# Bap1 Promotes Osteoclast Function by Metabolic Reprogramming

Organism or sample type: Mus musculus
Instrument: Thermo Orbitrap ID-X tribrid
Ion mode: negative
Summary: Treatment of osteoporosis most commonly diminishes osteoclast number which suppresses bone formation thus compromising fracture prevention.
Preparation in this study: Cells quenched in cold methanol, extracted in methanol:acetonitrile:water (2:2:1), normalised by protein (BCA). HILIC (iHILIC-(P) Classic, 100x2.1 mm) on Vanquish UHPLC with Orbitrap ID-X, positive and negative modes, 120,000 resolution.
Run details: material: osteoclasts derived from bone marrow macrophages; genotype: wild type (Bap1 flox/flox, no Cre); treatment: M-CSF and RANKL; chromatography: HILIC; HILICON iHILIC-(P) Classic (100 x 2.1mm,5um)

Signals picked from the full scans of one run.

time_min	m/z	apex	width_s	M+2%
2.98	287.055	4.5e3	18	-
2.98	165.067	2.1e3	30	-
2.98	135.066	2.1e3	12	-
2.98	256.094	1.6e3	14	-
2.98	208.028	1.6e3	28	-
3.01	135.895	4.2e4	36	30
3.01	114.936	3.6e4	12	-
3.01	80.917	2.9e4	7	-
3.01	256.130	2.2e4	94	-
3.01	175.018	1.9e4	37	-
3.01	196.065	1.6e4	16	-
3.01	302.066	1.2e4	20	-
3.01	299.202	7.8e3	9	-
3.01	232.925	6.5e3	18	-
3.01	444.208	6.5e3	18	-
3.01	193.072	5.0e3	12	-
3.01	585.248	4.8e3	20	-
3.01	257.925	3.5e3	21	-
3.01	304.063	3.3e3	18	-
3.01	192.034	2.2e3	37	-
3.01	411.201	2.1e3	28	-
3.01	185.118	1.8e3	14	-
3.04	92.928	2.5e4	14	-
3.04	312.908	1.9e4	21	45
3.04	229.048	9.7e3	18	-
3.04	244.094	7.8e3	48	-
3.04	167.837	6.2e3	25	-
3.04	444.211	5.8e3	41	-
3.04	303.233	5.0e3	11	-
3.04	301.217	4.1e3	11	-
3.04	454.231	4.1e3	37	-
3.04	195.906	3.5e3	32	-
3.04	233.103	3.3e3	59	-
3.04	231.046	3.2e3	18	-
3.04	333.915	3.2e3	18	-
3.04	336.898	3.1e3	21	-
3.04	213.150	3.0e3	87	-
3.04	585.242	3.0e3	16	-
3.04	440.873	2.9e3	23	-
3.04	153.869	2.8e3	21	-
3.04	248.080	2.7e3	48	-
3.04	259.921	2.7e3	20	-
3.04	215.056	2.5e3	50	-
3.04	174.986	2.5e3	30	-
3.04	210.995	2.4e3	12	-
3.04	288.909	2.3e3	14	-
3.04	380.905	2.1e3	32	-
3.04	184.061	1.8e3	21	-
3.07	330.919	3.8e4	20	-
3.07	164.012	1.8e4	37	-
3.07	94.925	1.7e4	14	-
3.07	297.193	5.5e3	12	-
3.07	110.036	3.5e3	21	-
3.07	273.135	2.9e3	25	-
3.07	153.030	2.6e3	57	-
3.07	132.020	2.5e3	53	-
3.07	178.054	2.2e3	25	-
3.07	138.056	2.2e3	25	-
3.07	72.943	1.8e3	11	-
3.07	315.130	1.6e3	23	-
3.10	164.071	4.0e4	7	-
3.10	114.936	3.7e4	20	-
3.10	112.052	2.7e4	21	-
3.10	95.980	2.4e4	28	-
3.10	162.042	2.3e4	16	-
3.10	621.322	1.6e4	9	32
3.10	258.921	1.5e4	44	-
3.10	585.345	9.6e3	12	-
3.10	119.036	3.4e3	20	-
3.10	138.890	3.3e3	39	-
3.10	213.186	3.0e3	32	-
3.10	254.882	2.8e3	20	-
3.10	402.200	2.5e3	36	-
3.10	254.939	2.1e3	18	-
3.10	94.013	2.1e3	16	-
3.10	205.072	2.0e3	30	-
3.10	177.077	1.6e3	37	-
3.13	194.906	2.3e4	39	-
3.13	621.317	6.8e3	21	-
3.13	243.160	1.9e3	23	-
3.16	96.977	1.7e4	16	-
3.16	166.009	6.8e3	37	-
3.16	383.193	4.2e3	36	-
3.16	228.205	2.6e3	12	-
3.16	231.088	2.2e3	62	-
3.16	252.884	2.0e3	18	-
3.16	213.113	1.9e3	21	-
3.22	130.957	3.9e4	21	-
3.22	116.928	3.4e4	23	-
3.22	132.868	2.1e4	30	-
3.22	170.024	2.5e3	46	-
3.22	289.130	2.2e3	21	-
3.22	219.088	1.8e3	9	-
3.25	80.917	2.0e4	20	-
3.25	173.045	3.1e3	41	-
3.25	229.072	2.3e3	37	-
3.31	147.045	3.1e4	18	-
3.31	199.038	6.1e3	18	-
3.31	269.051	4.0e3	14	-
3.34	93.009	3.6e4	36	-
3.34	132.954	2.0e4	18	-
3.34	170.997	6.7e3	74	-
3.34	164.076	6.4e3	18	-
3.34	134.036	3.9e3	46	-
3.34	164.078	2.9e3	9	-
3.34	207.051	2.8e3	16	-
3.34	210.055	2.7e3	32	-
3.34	603.302	2.1e3	16	-
3.34	128.038	1.9e3	12	-
3.34	445.214	1.7e3	20	-
3.36	185.022	2.1e4	20	-
3.36	399.272	1.3e4	21	-
3.36	187.019	6.8e3	20	-
3.36	117.030	4.7e3	49	-
3.36	568.311	4.1e3	25	-
3.36	164.076	4.0e3	21	-
3.36	247.061	3.0e3	39	-
3.36	471.228	2.8e3	14	-
3.36	165.068	2.3e3	20	-
3.36	138.056	1.7e3	9	-
3.39	146.046	4.5e4	23	6
3.39	372.188	3.8e3	23	-
3.39	235.073	3.8e3	19	-
3.39	328.169	2.9e3	21	-
3.39	228.010	2.8e3	11	-
3.42	262.060	3.4e4	14	30
3.42	226.083	1.3e4	11	-
3.42	226.012	9.1e3	14	-
3.42	136.863	6.9e3	21	-
3.42	153.007	3.3e3	51	-
3.42	291.145	2.7e3	59	-
3.42	300.040	2.4e3	27	-
3.42	74.962	2.2e3	48	-
3.42	151.040	1.6e3	16	-
3.45	151.026	2.0e4	21	-
3.45	157.027	1.3e4	9	-
3.45	187.072	7.0e3	48	-
3.45	138.031	6.0e3	77	-
3.45	414.200	5.1e3	21	-
3.45	367.138	3.1e3	28	-
3.45	185.057	3.0e3	48	-
3.45	154.051	1.8e3	23	-
3.45	130.066	1.7e3	11	-
3.48	148.007	2.6e4	27	-
3.48	276.932	2.4e4	21	-
3.48	130.931	2.0e4	35	-
3.48	402.200	3.6e3	19	-
3.48	253.019	2.9e3	18	-
3.48	330.156	2.5e3	19	-
3.48	408.166	2.1e3	16	-
3.48	317.125	1.8e3	11	-
3.48	115.030	1.8e3	55	-
3.51	93.009	3.4e4	7	-
3.51	210.932	3.2e4	26	-
3.51	207.014	2.9e4	5	-
3.51	198.954	2.0e4	23	-
3.51	332.916	1.6e4	23	-
3.51	560.292	9.2e3	19	-
3.51	72.943	7.8e3	19	-
3.51	209.934	7.4e3	51	-
3.51	358.198	7.4e3	31	-
3.51	311.912	6.0e3	18	-
3.51	219.099	5.5e3	28	-
3.51	275.935	5.1e3	19	-
3.51	174.964	4.6e3	19	-
3.51	286.912	4.5e3	26	-
3.51	277.932	4.2e3	16	-
3.51	582.289	3.8e3	12	-
3.51	254.939	3.6e3	16	-
3.51	185.981	3.5e3	23	-
3.51	434.893	3.1e3	20	-
3.51	262.998	2.2e3	7	-
3.51	182.057	2.1e3	35	-
3.51	257.140	2.0e3	43	-
3.51	259.921	1.8e3	12	-
3.51	256.059	1.7e3	32	-
3.54	157.027	3.9e4	11	29
3.54	198.017	3.2e4	12	-
3.54	163.007	2.5e4	11	-
3.54	76.970	2.0e4	7	-
3.54	224.028	1.6e4	12	-
3.54	331.919	1.2e4	19	-
3.54	261.001	1.1e4	11	-
3.54	183.984	1.0e4	25	-
3.54	303.002	1.0e4	11	-
3.54	329.922	9.9e3	23	-
3.54	181.072	7.7e3	11	-
3.54	252.942	7.2e3	21	-
3.54	206.017	6.0e3	12	-
3.54	444.210	5.7e3	28	-
3.54	197.958	5.2e3	19	-
3.54	128.999	4.4e3	16	-
3.54	230.138	4.0e3	28	-
3.54	226.024	3.7e3	9	-
3.54	358.173	3.1e3	23	-
3.54	89.970	3.0e3	12	-
3.54	132.946	3.0e3	21	-
3.54	292.107	2.9e3	19	-
3.54	144.045	2.9e3	32	-
3.54	659.302	2.9e3	12	-
3.54	130.996	2.8e3	9	-
3.54	512.273	2.8e3	28	-
3.54	302.005	2.7e3	9	-
3.54	297.153	2.2e3	23	-
3.54	174.056	2.1e3	23	-
3.54	205.072	1.9e3	16	-
3.57	92.928	4.3e4	23	-
3.57	246.057	3.5e4	49	-
3.57	121.051	2.9e4	12	-
3.57	94.925	2.9e4	21	-
3.57	148.007	2.8e4	19	-
3.57	196.065	2.5e4	35	-
3.57	70.946	9.9e3	14	-
3.57	200.015	9.8e3	14	-
3.57	308.125	9.0e3	38	-
3.57	383.194	5.4e3	25	-
3.57	142.973	5.1e3	19	-
3.57	205.075	4.4e3	11	-
3.57	96.922	4.1e3	23	-
3.57	87.973	3.9e3	12	-
3.57	594.275	3.6e3	14	-
3.57	356.915	2.9e3	12	-
3.57	604.285	2.5e3	16	-
3.57	136.052	2.5e3	106	-
3.57	125.946	1.8e3	7	-
3.57	490.209	1.8e3	12	-
3.57	227.165	1.7e3	19	-
3.60	329.152	1.2e4	73	-
3.60	405.250	1.1e4	21	-
3.60	189.088	1.0e4	9	-
3.60	441.228	9.9e3	21	-
3.60	279.643	9.4e3	18	-
3.60	236.106	8.6e3	49	-
3.60	195.054	7.0e3	17	-
3.60	166.018	5.3e3	18	-
3.60	108.902	4.6e3	21	-
3.60	469.233	3.7e3	11	-
3.60	211.931	2.9e3	41	-
3.60	145.062	2.8e3	12	-
3.60	110.899	2.6e3	14	-
3.60	251.946	2.6e3	23	-
3.63	166.054	3.6e4	41	-
3.63	159.077	3.2e4	19	-
3.63	402.270	7.4e3	7	-
3.63	297.244	3.5e3	12	-
3.63	500.275	3.3e3	9	-
3.63	178.054	3.2e3	16	-
3.63	375.144	3.0e3	11	-
3.63	113.989	2.6e3	94	-
3.66	178.072	2.6e4	10	-
3.66	132.057	3.9e3	5	-
3.69	136.863	7.5e3	24	-
3.69	511.252	6.1e3	24	-
3.69	77.014	5.0e3	24	-
3.69	134.061	3.1e3	28	-
3.72	166.064	3.4e4	7	-
3.72	203.067	3.2e4	48	-
3.72	308.116	2.7e4	31	-
3.72	92.025	2.1e4	8	-
3.72	123.902	2.0e4	121	-
3.72	303.040	1.8e4	15	-
3.72	351.102	1.5e4	16	-
3.72	420.129	1.3e4	5	-
3.72	387.078	1.3e4	23	-
3.72	688.211	1.1e4	7	-
3.72	309.108	1.1e4	8	-
3.72	260.126	1.1e4	33	-
3.72	841.211	9.4e3	12	-
3.72	119.025	9.3e3	47	-
3.72	291.210	8.1e3	14	-
3.72	158.082	7.7e3	15	-
3.72	514.139	7.6e3	15	-
3.72	306.076	6.5e3	19	-
3.72	141.021	6.5e3	69	-
3.72	116.025	6.1e3	177	-
3.72	69.009	5.8e3	19	-
3.72	594.279	5.6e3	19	-
3.72	186.114	4.6e3	10	-
3.72	331.149	4.5e3	43	-
3.72	67.019	4.4e3	8	-
3.72	443.225	4.4e3	17	-
3.72	348.998	3.1e3	8	-
3.74	574.130	4.5e4	8	-
3.74	173.497	3.7e4	15	-
3.74	304.048	3.7e4	19	-
3.74	132.868	3.6e4	25	-
3.74	173.057	3.0e4	50	-
3.74	134.047	2.9e4	45	-
3.74	839.211	2.6e4	8	-
3.74	239.044	2.3e4	36	-
3.74	506.165	2.1e4	12	-
3.74	330.069	1.7e4	22	-
3.74	334.108	1.5e4	39	-
3.74	774.248	1.3e4	8	-
3.74	306.044	1.2e4	17	-
3.74	397.080	1.1e4	7	-
3.74	325.032	1.0e4	12	-
3.74	286.141	9.1e3	36	-
3.74	276.059	8.5e3	19	-
3.74	75.763	6.7e3	22	-
3.74	75.763	5.8e3	20	-
3.74	297.194	5.5e3	17	-
3.74	149.047	5.4e3	15	-
3.74	241.041	5.2e3	40	-
3.74	175.061	4.7e3	15	-
3.74	257.240	4.3e3	12	-
3.74	417.180	4.2e3	30	-
3.74	122.036	4.2e3	31	-
3.74	74.991	4.0e3	24	-
3.74	80.975	3.6e3	31	-
3.74	468.229	3.5e3	34	-
3.74	202.079	2.2e3	15	-
3.77	267.086	4.4e4	13	-
3.77	93.009	3.5e4	31	-
3.77	267.099	1.4e4	12	-
3.77	248.973	6.7e3	29	-
3.77	268.386	5.0e3	10	-
3.77	238.109	4.0e3	47	-
3.77	257.140	3.9e3	13	-
3.80	168.061	2.7e4	22	-
3.80	803.239	1.5e4	10	-
3.80	550.294	1.3e4	7	-
3.80	507.169	1.2e4	13	-
3.80	130.091	1.1e4	12	-
3.80	508.162	8.0e3	10	-
3.80	130.041	6.1e3	24	-
3.80	238.085	5.3e3	15	-
3.80	325.184	5.2e3	55	-
3.80	774.239	5.1e3	8	-
3.80	169.087	4.2e3	12	-
3.80	141.030	4.2e3	55	-
3.80	94.983	4.0e3	52	-
3.80	156.001	3.9e3	24	-
3.80	185.118	3.3e3	20	-
3.80	132.020	3.0e3	15	-
3.83	173.496	2.6e4	27	-
3.83	134.074	1.0e4	15	-
3.83	131.084	8.8e3	12	-
3.83	178.064	5.4e3	17	-
3.83	107.025	5.2e3	91	-
3.83	144.066	4.8e3	17	-
3.83	409.240	4.3e3	22	-
3.83	632.326	4.1e3	17	-
3.86	221.155	8.0e3	70	-
3.86	268.086	8.0e3	17	-
3.86	155.046	7.6e3	84	-
3.86	157.050	5.6e3	24	-
3.86	185.093	5.5e3	36	-
3.86	112.987	5.2e3	12	-
3.86	215.093	3.0e3	26	-
3.88	159.077	2.9e4	15	-
3.88	274.062	1.4e4	17	-
3.88	183.984	6.4e3	14	-
3.88	564.291	4.3e3	12	-
3.88	133.052	3.9e3	12	-
3.88	217.108	2.7e3	66	-
3.88	131.957	2.6e3	28	-
3.91	89.024	3.8e4	12	-
3.91	407.243	1.3e4	25	-
3.91	156.041	9.3e3	24	-
3.91	199.038	5.3e3	8	-
3.91	399.077	5.3e3	19	-
3.91	217.030	4.5e3	12	-
3.91	259.119	4.2e3	21	-
3.91	125.036	3.1e3	35	-
3.91	444.211	2.8e3	12	-
3.94	126.905	1.7e4	135	-
3.94	467.227	1.5e4	10	-
3.94	215.033	1.4e4	14	-
3.94	371.266	1.3e4	24	-
3.94	728.149	9.1e3	7	-
3.94	407.024	7.0e3	14	-
3.94	435.249	6.7e3	22	-
3.94	485.237	5.1e3	10	-
3.94	110.036	3.1e3	30	-
3.94	161.045	2.8e3	23	-
3.97	229.049	2.9e4	15	-
3.97	287.136	1.2e4	15	-
3.97	231.046	9.5e3	15	-
3.97	363.572	8.3e3	9	-
3.97	429.235	6.6e3	14	-
3.97	293.070	5.4e3	9	-
3.97	584.326	4.4e3	10	-
3.97	616.802	4.0e3	10	-
3.97	127.051	3.7e3	20	-
4.00	135.031	4.5e4	10	-
4.00	92.928	4.1e4	12	-
4.00	189.088	3.8e4	15	-
4.00	89.024	3.5e4	17	-
4.00	134.865	1.8e4	108	-
4.00	276.932	1.6e4	28	-
4.00	145.062	6.4e3	19	-
4.00	459.246	4.6e3	7	-
4.00	136.040	4.5e3	45	-
4.00	299.201	3.9e3	10	-
4.03	198.954	3.5e4	42	-
4.03	330.919	2.8e4	28	41
4.03	714.327	1.9e4	9	-
4.03	356.662	1.6e4	9	-
4.03	312.908	1.6e4	28	-
